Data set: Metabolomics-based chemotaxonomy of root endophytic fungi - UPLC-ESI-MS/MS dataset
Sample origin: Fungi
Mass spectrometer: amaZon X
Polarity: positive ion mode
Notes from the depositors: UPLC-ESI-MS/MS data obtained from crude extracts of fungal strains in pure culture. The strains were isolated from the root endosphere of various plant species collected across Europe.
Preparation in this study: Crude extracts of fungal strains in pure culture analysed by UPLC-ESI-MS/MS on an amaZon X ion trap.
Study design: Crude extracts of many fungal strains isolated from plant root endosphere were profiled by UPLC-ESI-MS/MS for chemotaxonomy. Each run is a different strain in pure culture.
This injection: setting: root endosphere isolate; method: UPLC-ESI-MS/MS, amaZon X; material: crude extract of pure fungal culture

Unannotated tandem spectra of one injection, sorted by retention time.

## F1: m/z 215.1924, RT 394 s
MZ=114.0846|INT=2
MZ=155.0981|INT=9
MZ=157.1258|INT=11
MZ=169.0290|INT=10
MZ=170.9203|INT=7
MZ=173.0428|INT=8
MZ=173.1966|INT=2
MZ=182.0581|INT=8
MZ=187.1281|INT=5
MZ=195.1534|INT=5
MZ=197.1292|INT=100
MZ=199.0217|INT=2

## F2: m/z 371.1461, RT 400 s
MZ=211.0957|INT=3
MZ=217.0750|INT=7
MZ=225.1205|INT=3
MZ=239.1291|INT=2
MZ=241.1162|INT=2
MZ=243.1279|INT=4
MZ=251.1123|INT=2
MZ=253.1310|INT=9
MZ=269.1635|INT=3
MZ=271.0908|INT=37
MZ=272.1149|INT=4
MZ=283.1237|INT=4
MZ=293.1647|INT=14
MZ=295.1210|INT=5
MZ=296.2026|INT=2
MZ=307.1580|INT=4
MZ=311.1439|INT=12
MZ=313.0540|INT=32
MZ=314.0495|INT=2
MZ=323.1102|INT=5
MZ=325.1844|INT=3
MZ=329.1788|INT=13
MZ=330.2129|INT=3
MZ=335.1510|INT=8
MZ=351.1746|INT=10
MZ=352.2429|INT=4
MZ=353.1320|INT=100
MZ=354.1398|INT=10

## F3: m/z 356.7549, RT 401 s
MZ=201.0569|INT=7
MZ=203.1089|INT=4
MZ=209.1059|INT=6
MZ=217.1117|INT=4
MZ=227.0918|INT=11
MZ=243.0770|INT=31
MZ=244.1111|INT=6
MZ=245.1308|INT=23
MZ=253.1139|INT=4
MZ=258.1125|INT=16
MZ=271.1674|INT=3
MZ=273.0538|INT=4
MZ=275.1028|INT=3
MZ=279.1257|INT=4
MZ=281.1384|INT=3
MZ=293.1506|INT=5
MZ=295.1143|INT=8
MZ=297.1441|INT=4
MZ=301.1564|INT=5
MZ=309.2105|INT=17
MZ=310.1388|INT=3
MZ=311.0780|INT=4
MZ=315.1159|INT=6
MZ=319.1385|INT=24
MZ=320.0815|INT=6
MZ=337.1082|INT=100
MZ=338.1252|INT=20
MZ=339.0720|INT=15

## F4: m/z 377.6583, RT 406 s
MZ=221.1381|INT=3
MZ=223.1356|INT=4
MZ=241.1624|INT=6
MZ=259.0521|INT=4
MZ=275.1064|INT=4
MZ=283.1448|INT=5
MZ=291.0718|INT=5
MZ=299.1315|INT=6
MZ=300.1412|INT=4
MZ=301.0762|INT=6
MZ=313.1367|INT=7
MZ=315.1760|INT=4
MZ=316.1713|INT=4
MZ=317.1459|INT=18
MZ=318.1923|INT=6
MZ=319.1479|INT=20
MZ=331.1489|INT=69
MZ=332.2032|INT=18
MZ=333.2115|INT=7
MZ=335.1487|INT=4
MZ=336.1025|INT=3
MZ=341.1865|INT=26
MZ=342.1506|INT=8
MZ=349.1573|INT=7
MZ=358.1283|INT=4
MZ=359.1612|INT=100
MZ=360.1637|INT=24
MZ=361.0083|INT=5

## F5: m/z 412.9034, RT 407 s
MZ=175.0873|INT=11
MZ=219.0818|INT=14
MZ=225.0543|INT=11
MZ=227.1294|INT=16
MZ=243.1112|INT=27
MZ=245.1031|INT=12
MZ=277.1263|INT=13
MZ=281.1612|INT=11
MZ=297.1703|INT=13
MZ=307.1150|INT=16
MZ=314.1222|INT=11
MZ=319.1932|INT=13
MZ=333.1977|INT=24
MZ=335.1239|INT=18
MZ=337.1288|INT=13
MZ=349.1342|INT=16
MZ=351.1406|INT=26
MZ=353.1787|INT=38
MZ=355.0708|INT=15
MZ=359.1616|INT=18
MZ=365.1314|INT=11
MZ=367.1487|INT=22
MZ=375.1111|INT=30
MZ=377.1559|INT=62
MZ=393.1457|INT=100
MZ=394.1642|INT=40
MZ=395.1554|INT=91
MZ=396.1463|INT=11

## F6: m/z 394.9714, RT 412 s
MZ=175.1184|INT=9
MZ=237.1391|INT=9
MZ=241.1401|INT=13
MZ=243.1365|INT=14
MZ=265.0677|INT=9
MZ=289.1403|INT=13
MZ=291.1530|INT=19
MZ=293.0617|INT=27
MZ=294.1194|INT=10
MZ=301.1519|INT=14
MZ=307.1833|INT=20
MZ=309.1245|INT=11
MZ=311.1688|INT=12
MZ=317.1870|INT=20
MZ=319.0446|INT=13
MZ=331.1849|INT=18
MZ=333.1678|INT=17
MZ=335.1603|INT=40
MZ=337.1121|INT=15
MZ=349.1243|INT=36
MZ=351.1508|INT=15
MZ=359.1632|INT=19
MZ=367.1723|INT=15
MZ=375.1616|INT=41
MZ=376.1402|INT=11
MZ=377.1557|INT=100
MZ=378.1203|INT=62
MZ=379.0793|INT=10

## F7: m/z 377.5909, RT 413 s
MZ=173.1595|INT=8
MZ=201.1440|INT=6
MZ=251.0590|INT=6
MZ=269.1016|INT=8
MZ=273.0979|INT=10
MZ=275.0601|INT=7
MZ=283.0992|INT=12
MZ=285.0998|INT=9
MZ=289.1771|INT=13
MZ=291.1057|INT=13
MZ=293.0815|INT=11
MZ=301.1559|INT=19
MZ=303.0850|INT=8
MZ=313.1685|INT=11
MZ=316.0666|INT=6
MZ=317.1270|INT=24
MZ=318.1433|INT=10
MZ=319.1216|INT=29
MZ=331.2079|INT=50
MZ=333.1697|INT=29
MZ=335.0930|INT=21
MZ=341.0964|INT=22
MZ=344.1337|INT=7
MZ=349.1908|INT=12
MZ=358.1456|INT=12
MZ=359.1751|INT=100
MZ=360.1608|INT=20
MZ=361.1493|INT=17

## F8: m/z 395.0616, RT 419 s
MZ=201.0952|INT=8
MZ=225.0769|INT=10
MZ=239.1062|INT=7
MZ=241.1162|INT=8
MZ=243.1157|INT=40
MZ=255.1150|INT=18
MZ=261.1219|INT=9
MZ=263.1332|INT=11
MZ=291.1531|INT=17
MZ=293.1149|INT=15
MZ=301.0747|INT=9
MZ=305.1678|INT=7
MZ=307.1917|INT=17
MZ=309.1437|INT=14
MZ=311.1743|INT=13
MZ=317.1485|INT=12
MZ=319.1681|INT=17
MZ=331.2090|INT=22
MZ=333.1613|INT=26
MZ=335.1603|INT=28
MZ=337.1323|INT=19
MZ=349.1619|INT=37
MZ=351.1728|INT=11
MZ=353.1278|INT=10
MZ=359.1283|INT=24
MZ=375.1964|INT=13
MZ=377.1548|INT=100
MZ=378.1655|INT=17

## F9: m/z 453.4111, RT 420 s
MZ=267.1375|INT=6
MZ=285.1138|INT=38
MZ=286.1334|INT=12
MZ=295.0790|INT=3
MZ=301.1256|INT=3
MZ=302.0865|INT=7
MZ=303.0038|INT=2
MZ=337.0543|INT=3
MZ=355.1664|INT=6
MZ=356.0481|INT=4
MZ=373.1826|INT=3
MZ=377.1329|INT=94
MZ=378.1397|INT=27
MZ=379.1603|INT=3
MZ=391.2117|INT=4
MZ=393.1963|INT=3
MZ=395.1651|INT=61
MZ=396.1372|INT=13
MZ=409.1489|INT=2
MZ=417.1492|INT=17
MZ=418.1612|INT=7
MZ=419.1310|INT=4
MZ=433.1278|INT=4
MZ=434.2107|INT=6
MZ=435.1584|INT=100
MZ=436.1839|INT=23
MZ=437.1813|INT=11

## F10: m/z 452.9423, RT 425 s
MZ=202.0756|INT=12
MZ=257.0328|INT=17
MZ=259.1484|INT=9
MZ=267.0970|INT=13
MZ=269.0897|INT=9
MZ=285.0959|INT=30
MZ=293.0971|INT=9
MZ=300.1072|INT=24
MZ=301.1082|INT=94
MZ=302.1204|INT=29
MZ=303.1176|INT=19
MZ=311.0783|INT=11
MZ=337.1666|INT=10
MZ=349.1212|INT=10
MZ=351.1481|INT=11
MZ=369.0834|INT=9
MZ=377.2052|INT=11
MZ=391.1845|INT=23
MZ=395.1374|INT=16
MZ=407.1716|INT=62
MZ=408.1188|INT=24
MZ=409.0691|INT=7
MZ=417.1768|INT=22
MZ=418.1207|INT=7
MZ=433.1909|INT=61
MZ=434.1592|INT=20
MZ=435.2098|INT=100
MZ=436.1686|INT=34

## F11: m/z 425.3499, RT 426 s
MZ=251.1261|INT=3
MZ=253.0502|INT=3
MZ=261.0565|INT=2
MZ=267.0999|INT=5
MZ=269.0766|INT=4
MZ=273.1219|INT=3
MZ=281.0830|INT=9
MZ=285.0873|INT=7
MZ=286.1191|INT=8
MZ=287.0555|INT=3
MZ=303.1567|INT=5
MZ=313.2406|INT=3
MZ=319.0185|INT=3
MZ=325.0760|INT=4
MZ=337.2411|INT=3
MZ=347.1018|INT=5
MZ=351.0101|INT=3
MZ=361.1034|INT=3
MZ=363.1205|INT=7
MZ=364.2270|INT=4
MZ=365.1599|INT=5
MZ=380.2932|INT=3
MZ=382.0568|INT=3
MZ=389.1601|INT=6
MZ=406.1954|INT=15
MZ=407.1927|INT=100
MZ=408.1560|INT=25
MZ=409.1806|INT=16

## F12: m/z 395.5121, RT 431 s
MZ=173.0801|INT=7
MZ=201.0998|INT=9
MZ=223.1091|INT=9
MZ=225.1019|INT=8
MZ=241.1708|INT=13
MZ=243.1127|INT=19
MZ=244.1020|INT=8
MZ=255.1529|INT=9
MZ=263.2217|INT=8
MZ=289.1803|INT=8
MZ=291.1340|INT=21
MZ=293.1876|INT=14
MZ=305.1501|INT=9
MZ=307.1506|INT=8
MZ=317.1494|INT=12
MZ=319.1179|INT=15
MZ=331.2137|INT=26
MZ=332.1953|INT=9
MZ=333.1776|INT=20
MZ=335.1493|INT=21
MZ=337.1519|INT=33
MZ=349.1880|INT=26
MZ=350.1673|INT=8
MZ=351.1513|INT=13
MZ=359.1878|INT=23
MZ=360.1980|INT=8
MZ=377.1489|INT=100
MZ=378.2070|INT=24

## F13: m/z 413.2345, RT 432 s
MZ=177.1395|INT=5
MZ=219.1183|INT=15
MZ=241.0781|INT=4
MZ=243.1203|INT=19
MZ=291.1938|INT=6
MZ=293.1923|INT=4
MZ=307.1743|INT=3
MZ=317.1561|INT=4
MZ=319.1857|INT=5
MZ=331.1900|INT=5
MZ=333.1846|INT=17
MZ=335.1479|INT=9
MZ=337.1746|INT=10
MZ=349.2135|INT=14
MZ=351.2047|INT=13
MZ=353.1852|INT=10
MZ=355.1739|INT=8
MZ=359.1745|INT=14
MZ=367.1574|INT=20
MZ=368.1847|INT=4
MZ=371.1850|INT=4
MZ=375.1808|INT=5
MZ=377.1755|INT=71
MZ=378.1617|INT=12
MZ=393.1855|INT=21
MZ=394.1711|INT=6
MZ=395.1537|INT=100
MZ=396.1709|INT=18

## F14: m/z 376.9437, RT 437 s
MZ=237.1860|INT=6
MZ=253.0785|INT=9
MZ=263.1351|INT=12
MZ=273.2079|INT=7
MZ=275.1660|INT=7
MZ=277.1913|INT=13
MZ=287.1515|INT=12
MZ=301.1518|INT=7
MZ=303.1299|INT=6
MZ=313.1991|INT=12
MZ=315.1382|INT=34
MZ=316.1796|INT=14
MZ=317.1874|INT=17
MZ=319.1520|INT=12
MZ=329.1588|INT=48
MZ=330.2090|INT=16
MZ=331.1942|INT=60
MZ=332.1493|INT=11
MZ=333.1700|INT=28
MZ=334.1763|INT=8
MZ=339.1127|INT=12
MZ=341.1517|INT=18
MZ=347.1680|INT=63
MZ=348.1433|INT=14
MZ=357.1326|INT=100
MZ=358.1248|INT=17
MZ=359.1653|INT=61
MZ=360.1324|INT=12

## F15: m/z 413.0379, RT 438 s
MZ=219.0820|INT=7
MZ=227.1388|INT=24
MZ=228.1716|INT=7
MZ=243.1807|INT=11
MZ=291.1069|INT=7
MZ=295.1480|INT=12
MZ=319.1112|INT=7
MZ=329.1946|INT=7
MZ=333.2030|INT=20
MZ=335.1675|INT=10
MZ=337.2007|INT=9
MZ=347.1730|INT=15
MZ=349.1672|INT=66
MZ=350.1722|INT=19
MZ=351.1773|INT=12
MZ=353.1655|INT=9
MZ=359.1511|INT=9
MZ=365.1388|INT=21
MZ=366.1947|INT=12
MZ=367.1667|INT=15
MZ=375.1472|INT=48
MZ=376.1686|INT=16
MZ=377.1638|INT=47
MZ=378.2331|INT=7
MZ=393.1279|INT=100
MZ=394.1141|INT=33
MZ=395.1542|INT=57
MZ=396.1482|INT=14

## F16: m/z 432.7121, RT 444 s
MZ=255.1799|INT=2
MZ=334.2717|INT=21
MZ=335.2393|INT=5
MZ=350.2091|INT=5
MZ=354.2759|INT=17
MZ=355.2991|INT=5
MZ=378.2047|INT=6
MZ=380.2874|INT=5
MZ=396.2398|INT=100
MZ=397.2343|INT=25
MZ=398.2448|INT=3
MZ=414.2124|INT=27
MZ=415.0039|INT=4
MZ=415.2563|INT=4

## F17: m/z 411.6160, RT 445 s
MZ=173.1056|INT=21
MZ=215.0501|INT=13
MZ=227.1142|INT=10
MZ=241.0276|INT=11
MZ=243.1051|INT=46
MZ=253.0737|INT=11
MZ=257.1405|INT=18
MZ=259.1027|INT=14
MZ=267.0790|INT=15
MZ=269.1304|INT=22
MZ=271.0956|INT=14
MZ=295.0860|INT=12
MZ=306.1883|INT=11
MZ=314.1705|INT=11
MZ=329.1223|INT=17
MZ=333.1348|INT=16
MZ=347.2200|INT=25
MZ=349.2025|INT=10
MZ=351.1863|INT=12
MZ=353.1557|INT=13
MZ=357.1559|INT=11
MZ=365.1860|INT=28
MZ=375.1596|INT=39
MZ=376.2122|INT=12
MZ=392.1443|INT=18
MZ=393.1210|INT=100
MZ=394.1119|INT=39
MZ=395.1139|INT=25

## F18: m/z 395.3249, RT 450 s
MZ=209.1094|INT=12
MZ=237.1344|INT=14
MZ=239.1292|INT=11
MZ=241.1002|INT=19
MZ=243.1282|INT=75
MZ=244.1130|INT=16
MZ=255.1276|INT=12
MZ=263.1206|INT=12
MZ=273.1745|INT=12
MZ=289.1614|INT=26
MZ=291.1146|INT=36
MZ=293.1841|INT=19
MZ=305.1554|INT=15
MZ=307.1888|INT=28
MZ=317.1736|INT=16
MZ=319.1353|INT=15
MZ=331.1453|INT=22
MZ=333.1320|INT=22
MZ=335.1624|INT=45
MZ=337.1512|INT=12
MZ=347.1538|INT=11
MZ=349.2083|INT=56
MZ=350.2350|INT=12
MZ=351.1210|INT=11
MZ=359.1558|INT=23
MZ=375.1354|INT=29
MZ=377.1788|INT=100
MZ=378.1537|INT=20

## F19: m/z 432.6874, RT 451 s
MZ=209.1371|INT=9
MZ=227.1501|INT=23
MZ=245.1497|INT=8
MZ=255.1597|INT=8
MZ=292.1135|INT=9
MZ=312.2732|INT=7
MZ=319.0424|INT=10
MZ=330.2863|INT=6
MZ=334.2643|INT=26
MZ=335.1688|INT=19
MZ=342.2629|INT=24
MZ=350.2130|INT=7
MZ=354.2697|INT=15
MZ=355.1844|INT=12
MZ=356.3093|INT=8
MZ=371.1890|INT=12
MZ=373.0498|INT=6
MZ=387.1941|INT=10
MZ=389.1862|INT=35
MZ=390.1168|INT=7
MZ=395.1097|INT=12
MZ=396.2657|INT=100
MZ=397.2130|INT=27
MZ=403.1669|INT=10
MZ=413.1773|INT=55
MZ=414.2376|INT=49
MZ=415.1169|INT=30
MZ=416.2548|INT=57

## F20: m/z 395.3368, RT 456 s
MZ=221.1199|INT=17
MZ=239.1054|INT=20
MZ=241.0966|INT=25
MZ=243.1152|INT=87
MZ=253.1239|INT=26
MZ=255.1064|INT=28
MZ=263.1553|INT=24
MZ=273.1840|INT=18
MZ=279.1333|INT=18
MZ=281.1409|INT=18
MZ=287.1526|INT=17
MZ=289.1623|INT=32
MZ=291.1357|INT=50
MZ=293.1725|INT=32
MZ=305.1828|INT=25
MZ=307.1862|INT=34
MZ=317.1839|INT=35
MZ=331.1880|INT=51
MZ=333.1549|INT=22
MZ=335.1626|INT=47
MZ=349.1848|INT=72
MZ=350.1828|INT=18
MZ=357.1801|INT=32
MZ=359.1575|INT=37
MZ=375.1304|INT=58
MZ=376.1272|INT=21
MZ=377.1785|INT=100
MZ=378.2279|INT=20

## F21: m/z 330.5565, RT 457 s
MZ=241.2603|INT=6
MZ=266.2153|INT=46
MZ=267.2227|INT=13
MZ=268.2152|INT=3
MZ=284.2245|INT=100
MZ=285.2494|INT=20
MZ=312.2111|INT=39
MZ=313.2364|INT=6

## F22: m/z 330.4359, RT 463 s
MZ=241.2769|INT=6
MZ=259.1072|INT=2
MZ=261.1023|INT=3
MZ=266.2263|INT=49
MZ=267.1445|INT=4
MZ=275.1031|INT=4
MZ=284.2376|INT=100
MZ=285.1735|INT=5
MZ=294.1333|INT=4
MZ=295.1684|INT=2
MZ=303.2478|INT=3
MZ=311.1319|INT=5
MZ=312.2253|INT=45
MZ=313.1635|INT=6
MZ=314.1588|INT=2

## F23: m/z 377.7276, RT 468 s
MZ=255.0930|INT=11
MZ=259.1249|INT=10
MZ=263.1584|INT=9
MZ=273.1508|INT=13
MZ=275.1550|INT=12
MZ=281.1575|INT=8
MZ=283.1620|INT=17
MZ=291.1237|INT=23
MZ=292.1334|INT=8
MZ=301.2234|INT=21
MZ=303.1638|INT=14
MZ=305.2137|INT=16
MZ=307.2182|INT=9
MZ=313.1850|INT=11
MZ=315.1572|INT=16
MZ=317.1702|INT=24
MZ=319.1035|INT=38
MZ=331.1633|INT=100
MZ=332.1645|INT=19
MZ=333.1594|INT=47
MZ=335.2335|INT=17
MZ=337.1347|INT=9
MZ=341.1805|INT=16
MZ=349.1539|INT=19
MZ=351.1221|INT=30
MZ=359.1422|INT=87
MZ=360.2139|INT=22
MZ=361.1234|INT=35

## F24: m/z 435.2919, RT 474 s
MZ=373.2125|INT=5
MZ=389.1740|INT=7
MZ=390.2028|INT=5
MZ=391.1755|INT=100
MZ=392.2226|INT=23
MZ=393.1946|INT=6
MZ=417.1624|INT=20
MZ=418.1612|INT=7
MZ=419.1035|INT=3

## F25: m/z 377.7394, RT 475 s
MZ=225.1203|INT=13
MZ=239.1537|INT=10
MZ=241.1825|INT=13
MZ=247.1467|INT=9
MZ=255.1225|INT=14
MZ=263.1344|INT=9
MZ=275.0891|INT=11
MZ=277.1431|INT=9
MZ=279.1580|INT=10
MZ=291.1585|INT=17
MZ=293.1767|INT=9
MZ=301.1393|INT=9
MZ=303.1792|INT=10
MZ=313.1325|INT=12
MZ=315.1746|INT=19
MZ=317.1497|INT=35
MZ=319.1610|INT=21
MZ=331.1958|INT=75
MZ=332.1628|INT=25
MZ=333.2112|INT=38
MZ=335.1293|INT=32
MZ=341.1284|INT=26
MZ=343.1050|INT=8
MZ=349.2006|INT=22
MZ=350.1762|INT=9
MZ=359.1549|INT=100
MZ=360.1223|INT=21
MZ=361.1389|INT=24

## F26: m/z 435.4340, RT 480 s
MZ=373.2056|INT=10
MZ=375.1882|INT=82
MZ=389.1795|INT=8
MZ=390.0845|INT=2
MZ=391.1728|INT=100
MZ=392.1953|INT=24
MZ=393.2073|INT=4
MZ=416.1510|INT=7
MZ=417.1599|INT=25
MZ=418.1473|INT=9
MZ=419.1730|INT=29

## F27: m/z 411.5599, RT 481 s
MZ=227.1483|INT=6
MZ=241.0739|INT=3
MZ=259.0970|INT=6
MZ=271.0900|INT=5
MZ=272.1416|INT=3
MZ=279.1605|INT=3
MZ=289.0916|INT=3
MZ=295.1091|INT=3
MZ=305.1910|INT=4
MZ=307.1671|INT=8
MZ=317.1174|INT=4
MZ=323.1865|INT=4
MZ=325.1089|INT=4
MZ=333.2391|INT=7
MZ=335.1383|INT=9
MZ=347.1697|INT=6
MZ=348.1178|INT=3
MZ=351.1523|INT=25
MZ=352.1970|INT=4
MZ=353.1344|INT=10
MZ=365.1616|INT=25
MZ=366.1366|INT=4
MZ=375.1550|INT=15
MZ=376.2038|INT=5
MZ=392.2049|INT=8
MZ=393.1589|INT=100
MZ=394.1289|INT=23
MZ=395.1032|INT=3

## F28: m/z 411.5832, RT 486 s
MZ=227.0771|INT=14
MZ=239.1082|INT=5
MZ=241.0795|INT=5
MZ=255.0731|INT=5
MZ=259.1449|INT=5
MZ=271.0838|INT=7
MZ=281.1227|INT=5
MZ=305.1575|INT=9
MZ=307.0901|INT=5
MZ=309.0834|INT=5
MZ=315.1262|INT=6
MZ=323.1802|INT=8
MZ=333.1486|INT=14
MZ=335.1259|INT=10
MZ=347.1740|INT=10
MZ=348.1058|INT=5
MZ=349.1978|INT=6
MZ=351.1638|INT=17
MZ=353.1483|INT=9
MZ=357.1892|INT=6
MZ=365.1857|INT=19
MZ=367.1986|INT=9
MZ=375.1457|INT=25
MZ=376.1567|INT=6
MZ=392.1794|INT=10
MZ=393.1517|INT=100
MZ=394.1594|INT=17
MZ=395.1618|INT=7

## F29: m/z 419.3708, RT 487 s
MZ=264.1338|INT=2
MZ=291.1112|INT=4
MZ=292.1411|INT=4
MZ=293.0624|INT=7
MZ=307.0098|INT=2
MZ=319.1091|INT=3
MZ=320.0542|INT=2
MZ=321.0907|INT=7
MZ=322.1541|INT=2
MZ=329.1232|INT=5
MZ=357.1958|INT=10
MZ=358.0952|INT=3
MZ=359.1796|INT=10
MZ=361.1093|INT=3
MZ=373.1414|INT=12
MZ=374.2694|INT=6
MZ=375.1910|INT=14
MZ=376.1575|INT=3
MZ=381.1535|INT=4
MZ=384.1913|INT=3
MZ=389.1037|INT=6
MZ=391.1930|INT=3
MZ=399.1726|INT=12
MZ=400.1934|INT=9
MZ=401.1529|INT=100
MZ=402.1703|INT=27
MZ=403.1546|INT=19
MZ=404.1079|INT=5

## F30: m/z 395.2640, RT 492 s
MZ=175.1074|INT=10
MZ=215.1136|INT=15
MZ=225.0959|INT=22
MZ=241.0991|INT=16
MZ=243.1122|INT=92
MZ=263.1169|INT=9
MZ=273.1308|INT=11
MZ=289.1552|INT=10
MZ=291.1729|INT=32
MZ=293.1434|INT=14
MZ=301.0804|INT=11
MZ=307.1488|INT=11
MZ=311.2729|INT=12
MZ=317.1767|INT=11
MZ=319.1237|INT=22
MZ=325.1401|INT=31
MZ=331.2111|INT=36
MZ=332.1732|INT=10
MZ=333.1546|INT=21
MZ=335.1666|INT=28
MZ=337.1924|INT=25
MZ=349.1782|INT=42
MZ=353.1582|INT=9
MZ=359.1304|INT=28
MZ=375.1446|INT=31
MZ=376.1707|INT=12
MZ=377.1491|INT=100
MZ=378.1958|INT=34
